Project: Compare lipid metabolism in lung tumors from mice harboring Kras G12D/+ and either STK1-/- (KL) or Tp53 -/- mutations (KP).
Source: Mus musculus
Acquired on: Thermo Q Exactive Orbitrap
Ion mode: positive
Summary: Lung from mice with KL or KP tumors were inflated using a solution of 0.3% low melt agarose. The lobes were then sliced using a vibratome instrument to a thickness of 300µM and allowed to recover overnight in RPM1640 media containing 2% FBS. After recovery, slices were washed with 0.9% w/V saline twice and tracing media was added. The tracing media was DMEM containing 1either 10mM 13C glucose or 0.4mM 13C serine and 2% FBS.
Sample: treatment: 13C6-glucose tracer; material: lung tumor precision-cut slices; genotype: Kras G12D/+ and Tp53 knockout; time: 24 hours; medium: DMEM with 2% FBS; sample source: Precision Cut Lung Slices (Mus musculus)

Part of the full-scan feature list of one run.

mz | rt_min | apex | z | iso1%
1516.009 | 14.99 | 7.9e5 | 1 | 65
926.780 | 15.01 | 2.6e6 | 1 | 72
851.757 | 15.02 | 1.3e6 | - | -
794.714 | 15.03 | 4.7e6 | - | -
938.792 | 15.03 | 2.1e6 | - | -
664.660 | 15.03 | 1.0e6 | 1 | 65
1478.351 | 15.04 | 1.6e6 | - | -
1556.398 | 15.05 | 9.6e5 | - | -
681.748 | 15.05 | 8.2e5 | - | -
658.721 | 15.05 | 1.2e6 | - | -
676.731 | 15.06 | 1.8e6 | 1 | 58
1477.348 | 15.06 | 1.8e6 | - | -
660.727 | 15.06 | 1.2e6 | - | -
663.737 | 15.06 | 8.4e5 | - | -
644.674 | 15.07 | 4.4e6 | 1 | 59
640.661 | 15.07 | 3.9e6 | 1 | 64
642.667 | 15.07 | 3.1e6 | - | -
1551.363 | 15.07 | 3.1e6 | 1 | 92
657.717 | 15.07 | 9.9e5 | - | -
676.639 | 15.07 | 7.8e5 | - | -
1557.400 | 15.07 | 7.1e5 | - | -
912.874 | 15.07 | 7.0e5 | 1 | 78
798.666 | 15.07 | 6.9e5 | - | -
664.691 | 15.08 | 7.3e6 | 1 | 56
662.684 | 15.08 | 6.5e6 | 1 | 58
668.704 | 15.08 | 6.4e6 | 1 | 48
1322.264 | 15.08 | 5.8e6 | 1 | 101
658.670 | 15.08 | 5.7e6 | 1 | 38
646.681 | 15.08 | 5.3e6 | 1 | 58
648.688 | 15.08 | 5.3e6 | 1 | 49
614.623 | 15.08 | 4.3e6 | 1 | 50
1529.381 | 15.08 | 4.0e6 | 1 | 134
652.700 | 15.08 | 3.3e6 | 1 | 33
672.718 | 15.08 | 2.7e6 | 1 | 39
643.671 | 15.08 | 2.2e6 | - | -
680.744 | 15.08 | 1.5e6 | - | -
656.713 | 15.08 | 1.4e6 | - | -
1455.366 | 15.08 | 1.3e6 | 1 | 108
710.695 | 15.08 | 1.2e6 | 1 | 40
1479.355 | 15.08 | 1.2e6 | 1 | 37
